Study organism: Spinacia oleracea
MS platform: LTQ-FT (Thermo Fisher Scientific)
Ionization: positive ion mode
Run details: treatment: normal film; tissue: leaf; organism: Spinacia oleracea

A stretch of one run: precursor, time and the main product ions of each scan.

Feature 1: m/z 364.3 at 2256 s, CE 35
305.3:999 149.1:39 135.2:31 121.2:31

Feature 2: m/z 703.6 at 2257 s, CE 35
685.3:999 626.3:53 578.5:881 564.3:34 560.4:98 502.5:24

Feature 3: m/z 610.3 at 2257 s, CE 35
591.3:25 578.3:89 577.2:206 449.2:224 448.2:999 437.3:24 436.1:118 434.3:31 413.3:23 398.3:208 397.2:966 369.2:28 368.2:106 366.3:43 365.2:129 348.2:22 336.2:27 236.2:66 224.1:26 195.1:174 192.1:25 174.3:32

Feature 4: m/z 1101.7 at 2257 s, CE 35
1083.5:225 1043.4:168 988.5:35 970.5:34 892.4:52 891.5:39 859.2:24 834.2:21 745.2:21 665.2:999 647.2:264 632.3:37 607.3:104 598.3:23 514.3:36 504.3:53 486.2:91 485.3:189 391.4:35 372.3:26 339.3:77

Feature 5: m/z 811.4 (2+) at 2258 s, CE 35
1222.5:91 1221.5:112 1166.4:43 1165.4:148 1164.5:188 1066.4:49 1065.4:91 995.5:35 994.4:42 794.1:51 793.1:48 788.6:98 787.8:92 737.5:184 736.6:999 727.6:40 723.5:45 722.6:146 681.0:155 680.0:639 666.5:131 665.8:137

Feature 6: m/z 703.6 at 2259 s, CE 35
685.3:999 626.3:30 578.6:674 560.5:30

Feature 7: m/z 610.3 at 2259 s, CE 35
592.2:29 591.3:26 578.3:81 577.2:205 449.3:217 448.2:999 437.2:26 436.2:107 434.1:23 398.3:199 397.2:902 380.2:20 369.3:25 368.2:84 366.2:46 365.2:129 336.1:26 236.2:78 224.1:32 196.2:22 195.1:149 174.2:24

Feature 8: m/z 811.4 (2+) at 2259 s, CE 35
1222.5:92 1221.4:91 1166.4:47 1165.5:145 1164.4:209 1066.5:61 1065.4:85 995.3:27 994.4:37 794.0:66 793.1:66 788.1:168 737.4:236 736.5:999 727.7:65 723.4:48 722.6:193 680.9:107 680.0:639 666.4:159 665.8:107 308.3:40

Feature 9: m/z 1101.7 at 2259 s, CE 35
1083.6:259 1043.3:168 988.3:30 970.2:24 892.3:64 891.3:49 834.2:21 745.2:24 665.2:999 647.3:241 637.3:20 607.2:91 598.3:28 536.2:35 514.2:36 504.2:48 486.4:84 485.3:153 391.4:30 372.2:23 339.2:84

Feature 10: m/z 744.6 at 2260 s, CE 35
603.4:999

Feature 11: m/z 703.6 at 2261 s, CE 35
685.3:999 626.0:35 578.4:845 564.7:43 560.3:60 559.5:35

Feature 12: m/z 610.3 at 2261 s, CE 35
592.3:33 591.4:23 578.2:92 577.2:244 449.2:217 448.2:975 437.1:27 436.2:114 434.3:27 413.3:27 398.2:204 397.2:999 369.2:34 368.1:110 366.2:56 365.2:129 348.3:21 236.2:86 224.2:30 195.1:169 192.2:26 174.2:32

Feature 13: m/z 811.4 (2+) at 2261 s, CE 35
1222.5:100 1221.5:98 1166.5:52 1165.5:151 1164.4:221 1066.4:77 1065.4:76 994.4:53 793.5:132 788.3:122 787.7:67 737.5:198 736.6:999 728.3:47 727.6:52 723.4:58 722.5:148 681.0:133 680.1:690 667.0:51 666.1:237 308.3:35

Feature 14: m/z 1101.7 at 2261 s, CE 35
1083.5:210 1043.3:173 988.3:35 970.5:49 892.3:65 891.5:57 834.4:25 745.4:22 665.2:999 647.3:298 632.2:31 607.3:117 598.3:23 536.2:33 514.2:26 504.2:69 486.3:98 485.2:159 391.3:40 372.2:33 357.2:22 339.2:51

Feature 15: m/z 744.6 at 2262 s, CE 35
603.4:999

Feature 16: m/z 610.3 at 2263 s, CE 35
592.2:35 591.2:21 578.3:87 577.2:236 449.2:234 448.1:999 437.1:22 436.1:124 434.3:25 398.2:269 397.2:990 369.2:21 368.2:92 366.2:55 365.2:144 348.1:34 336.2:25 236.1:117 224.2:28 195.1:161 192.2:23 174.1:31

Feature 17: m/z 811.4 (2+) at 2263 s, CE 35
1222.5:81 1221.5:91 1166.5:45 1165.4:180 1164.4:167 1066.4:84 1065.4:87 994.4:30 794.0:46 793.2:56 789.0:49 788.1:111 737.5:154 736.6:999 727.7:56 723.4:39 722.7:163 680.9:148 680.1:695 671.4:45 666.9:51 666.1:220

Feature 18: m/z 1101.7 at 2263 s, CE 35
1083.5:264 1073.4:22 1043.3:183 988.3:46 970.5:24 892.4:62 891.4:41 834.1:24 745.4:27 665.3:999 647.2:271 637.3:38 632.3:52 607.4:116 598.3:36 504.2:53 486.2:67 485.3:120 391.2:43 372.3:22 339.2:83

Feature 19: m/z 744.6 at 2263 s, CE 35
603.4:999

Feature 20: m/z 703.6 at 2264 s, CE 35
685.3:999 626.3:23 578.5:826 560.4:133

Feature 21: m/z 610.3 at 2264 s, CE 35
592.2:32 591.3:22 578.2:89 577.2:232 449.2:246 448.2:999 437.2:31 436.1:140 434.2:39 413.2:24 398.2:230 397.2:930 380.3:22 369.1:21 368.1:121 366.2:44 365.2:137 336.3:22 236.2:71 224.2:28 195.1:165 174.1:33

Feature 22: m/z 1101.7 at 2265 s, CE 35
1083.6:222 1043.4:175 988.5:35 970.5:34 892.4:63 891.4:34 859.5:29 834.3:32 745.3:38 665.3:999 647.3:236 632.2:42 619.4:24 607.4:89 598.3:28 514.2:48 504.3:62 486.2:72 485.2:132 391.3:35 372.2:25 339.2:57

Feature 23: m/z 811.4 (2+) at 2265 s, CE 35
1222.4:85 1221.5:92 1166.5:42 1165.6:141 1164.5:191 1066.4:45 1065.3:78 995.5:37 994.3:43 793.6:59 792.8:33 789.1:38 788.1:178 737.5:157 736.6:999 727.7:71 723.0:118 722.3:90 680.9:138 680.0:625 666.5:169 665.8:122

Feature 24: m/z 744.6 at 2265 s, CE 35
603.4:999

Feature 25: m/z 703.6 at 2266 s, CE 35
685.4:999 684.8:80 626.4:28 578.6:968 560.4:62 558.7:34 502.5:26

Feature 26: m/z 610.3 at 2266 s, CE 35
592.3:29 591.3:26 578.3:73 577.2:208 449.2:221 448.2:999 436.1:113 434.2:26 413.3:22 398.2:234 397.2:971 380.2:27 369.1:24 368.2:108 366.2:45 365.2:110 348.2:27 336.1:27 236.2:84 224.2:30 195.1:160 174.0:36

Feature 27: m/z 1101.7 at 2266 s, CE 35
1083.4:231 1043.5:171 988.4:41 970.4:32 892.4:71 891.4:50 874.4:26 859.4:26 834.3:30 665.2:999 647.3:297 632.3:55 619.3:29 607.3:92 598.2:28 536.3:37 514.2:38 504.2:36 486.3:94 485.3:209 391.2:33 339.2:70

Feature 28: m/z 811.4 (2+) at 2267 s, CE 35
1223.6:35 1222.5:97 1221.5:94 1166.5:48 1165.5:144 1164.5:189 1066.4:72 1065.4:96 994.3:34 793.9:37 793.1:76 788.5:112 787.8:75 737.4:219 736.6:999 727.6:45 723.5:37 722.7:204 681.0:123 680.1:667 666.9:59 666.1:229

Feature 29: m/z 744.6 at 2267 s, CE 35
603.4:999

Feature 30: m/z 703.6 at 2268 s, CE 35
685.4:999 626.1:42 578.5:681 564.6:24 560.4:82 551.6:22

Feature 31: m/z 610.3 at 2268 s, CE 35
592.2:47 591.2:21 578.3:90 577.2:245 449.2:237 448.2:969 437.1:27 436.1:149 434.3:41 398.2:243 397.2:999 368.2:110 366.2:46 365.2:153 348.2:24 236.2:94 224.2:30 196.2:23 195.2:190 174.1:35

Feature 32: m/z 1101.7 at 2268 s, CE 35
1083.7:225 1083.0:34 1043.5:161 988.4:37 970.5:35 892.2:47 891.4:33 859.5:28 745.2:30 665.2:999 647.4:273 637.2:29 632.4:53 607.3:127 536.3:31 514.2:41 504.2:60 486.3:127 485.3:183 391.2:41 372.2:28 339.3:41

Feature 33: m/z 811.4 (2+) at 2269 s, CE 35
1222.5:104 1221.5:109 1166.5:50 1165.5:161 1164.5:207 1066.4:65 1065.4:92 994.4:55 794.0:47 793.2:58 789.0:48 788.1:167 737.4:257 736.6:999 728.4:44 727.7:75 722.9:116 722.3:79 680.9:157 680.1:750 666.6:150 665.9:153

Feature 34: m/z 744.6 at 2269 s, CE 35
603.4:999

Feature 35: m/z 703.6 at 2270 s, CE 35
685.2:999 626.1:71 593.2:21 578.5:782 560.5:101 559.9:22

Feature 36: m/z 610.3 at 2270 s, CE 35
592.2:29 591.2:24 578.3:73 577.2:221 449.2:209 448.2:999 437.2:26 436.1:110 434.1:24 398.2:257 397.2:958 369.3:32 368.2:113 366.2:35 365.2:141 348.3:22 236.2:93 224.3:24 196.1:23 195.1:180 192.2:24 174.1:30

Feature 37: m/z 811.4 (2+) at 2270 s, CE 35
1222.5:109 1221.4:75 1166.4:55 1165.4:175 1164.5:151 1066.4:77 1065.4:84 995.4:60 994.3:51 794.1:56 793.1:69 788.5:94 787.9:90 737.4:235 736.6:999 728.0:73 723.1:121 722.5:75 680.9:166 680.1:672 666.9:76 666.1:233

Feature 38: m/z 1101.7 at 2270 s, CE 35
1083.5:293 1043.3:172 988.7:32 970.4:40 892.4:63 891.4:61 873.4:25 859.3:25 834.3:32 745.1:29 665.3:999 647.2:238 632.1:31 607.2:145 536.3:27 514.3:27 504.3:57 486.3:83 485.3:175 391.2:45 357.2:24 339.2:75

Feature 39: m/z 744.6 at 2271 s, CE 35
603.4:999

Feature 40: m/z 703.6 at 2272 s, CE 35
685.4:999 626.5:41 625.9:30 578.4:903 560.4:70

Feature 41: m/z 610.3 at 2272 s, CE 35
591.3:25 578.2:112 577.2:209 560.2:21 449.1:260 448.2:999 437.2:28 436.1:130 398.3:275 397.2:901 368.2:90 366.2:46 365.1:135 348.3:21 336.3:20 236.2:78 224.3:31 195.2:177 192.2:21 174.1:39

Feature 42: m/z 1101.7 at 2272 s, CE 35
1083.5:197 1043.3:166 988.5:27 970.4:26 892.4:52 891.3:32 859.3:32 834.3:20 745.3:23 712.5:23 665.2:999 647.3:226 632.2:31 607.3:94 598.3:24 514.2:36 504.3:46 486.2:51 485.3:160 391.3:29 372.2:21 339.2:65

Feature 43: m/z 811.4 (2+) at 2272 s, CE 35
1222.5:80 1221.4:103 1166.5:37 1165.5:131 1164.5:165 1066.4:54 1065.4:80 994.3:44 793.8:42 793.1:56 789.0:33 788.0:139 737.4:140 736.6:999 728.5:38 727.5:47 722.6:166 680.9:123 680.0:630 666.5:117 665.8:105 308.1:32

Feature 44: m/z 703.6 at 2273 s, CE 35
685.4:999 653.7:20 626.1:53 578.4:880 560.4:106

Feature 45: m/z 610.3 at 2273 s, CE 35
592.1:36 591.3:22 578.3:85 577.2:219 449.2:235 448.1:999 437.2:24 436.2:135 434.2:30 398.2:226 397.2:997 380.1:23 369.1:27 368.2:99 366.2:56 365.2:140 348.2:20 236.2:84 224.2:35 195.1:171 192.3:25 174.3:33

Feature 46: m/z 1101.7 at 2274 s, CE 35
1083.6:252 1073.4:32 1043.3:157 988.4:37 970.4:28 892.4:51 891.3:43 745.3:32 665.2:999 647.3:287 632.2:32 619.3:23 607.3:111 598.3:33 536.2:26 514.2:28 504.2:55 486.2:86 485.3:169 391.2:46 339.1:73

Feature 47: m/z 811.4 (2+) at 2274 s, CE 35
1223.5:56 1222.5:97 1221.6:122 1166.4:70 1165.4:233 1164.4:275 1066.4:87 1065.4:90 994.4:65 794.0:55 793.1:92 789.1:44 788.1:226 737.0:999 736.4:667 728.1:106 723.5:53 722.6:311 680.4:773 679.8:448 666.9:75 666.1:333

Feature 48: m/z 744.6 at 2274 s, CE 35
603.4:999

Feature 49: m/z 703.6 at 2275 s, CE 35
685.3:999 626.3:121 578.5:787 560.3:65 502.5:43

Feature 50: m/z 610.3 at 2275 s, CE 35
592.2:22 578.1:85 577.2:211 449.2:253 448.2:999 436.1:130 434.2:30 404.3:20 398.3:252 397.2:969 380.3:22 369.3:20 368.1:113 366.3:42 365.3:125 337.2:20 236.2:82 224.3:30 196.2:24 195.1:159 192.1:23 174.1:30

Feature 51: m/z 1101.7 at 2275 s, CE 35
1083.5:235 1073.4:28 1043.4:189 988.5:39 970.5:37 892.3:48 891.3:51 873.3:26 745.3:37 665.3:999 647.2:265 632.3:49 607.3:107 598.4:25 536.2:33 514.2:54 504.1:66 486.2:93 485.2:165 391.2:26 357.3:27 339.2:65

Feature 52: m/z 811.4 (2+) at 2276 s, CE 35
1222.5:102 1221.5:112 1166.5:49 1165.5:145 1164.5:230 1066.4:55 1065.3:87 994.5:54 794.1:45 793.3:81 789.0:55 788.1:150 737.4:240 736.6:999 728.1:92 723.6:43 722.6:170 680.9:170 680.0:804 666.5:175 665.7:110 308.2:41

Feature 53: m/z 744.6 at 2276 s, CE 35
603.4:999

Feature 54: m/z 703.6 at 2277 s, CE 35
685.4:999 626.4:87 578.5:870 564.4:42 560.4:58

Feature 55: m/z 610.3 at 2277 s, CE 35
592.2:25 578.3:74 577.3:226 449.2:201 448.2:984 437.2:21 436.1:130 434.2:30 404.2:23 398.2:207 397.2:999 369.2:28 368.1:109 366.2:55 365.2:147 348.1:22 236.2:83 224.2:24 195.2:173 192.2:23 174.2:35

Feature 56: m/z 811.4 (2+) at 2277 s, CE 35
1222.4:98 1221.5:93 1166.6:39 1165.5:185 1164.5:199 1066.3:57 1065.3:108 995.5:38 994.4:54 794.1:44 793.2:55 788.6:117 787.8:116 737.4:250 736.6:999 727.6:47 723.5:47 722.7:163 680.5:614 679.8:305 666.9:51 666.0:237

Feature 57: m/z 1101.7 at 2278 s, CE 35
1083.6:218 1043.4:186 988.4:25 970.4:40 892.3:59 891.4:56 859.4:23 834.3:23 665.2:999 647.3:276 637.3:23 632.2:48 619.3:30 607.3:115 598.3:22 536.2:24 514.3:38 504.1:67 486.3:79 485.3:183 391.3:35 339.1:66

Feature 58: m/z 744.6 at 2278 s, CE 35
603.4:999

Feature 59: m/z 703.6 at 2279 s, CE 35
685.4:999 626.2:51 578.5:728 560.5:65

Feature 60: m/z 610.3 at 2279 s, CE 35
591.3:35 578.2:83 577.2:246 449.2:261 448.2:999 437.2:22 436.1:97 434.1:28 398.3:254 397.2:925 380.3:28 369.2:24 368.2:116 366.2:57 365.2:153 348.2:28 336.3:24 236.1:92 224.2:31 196.1:21 195.1:191 174.2:34

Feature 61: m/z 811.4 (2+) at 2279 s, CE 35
1222.5:81 1221.5:93 1166.5:47 1165.5:153 1164.5:171 1066.4:73 1065.4:80 995.4:37 994.4:39 794.0:44 793.2:62 789.0:62 788.2:160 737.5:136 736.6:999 727.7:56 722.7:137 681.0:166 680.0:647 667.1:50 666.1:208 308.2:43

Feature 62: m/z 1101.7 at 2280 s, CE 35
1083.6:250 1043.3:164 988.4:41 970.4:49 892.4:62 891.2:40 859.3:31 834.3:35 745.5:33 665.2:999 647.3:326 632.3:32 619.3:26 607.2:108 536.2:29 514.2:33 504.2:74 486.3:101 485.2:190 391.3:40 372.2:26 339.1:62

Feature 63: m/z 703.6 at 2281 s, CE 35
685.4:999 626.7:28 626.1:48 578.5:895 560.3:126 502.6:41
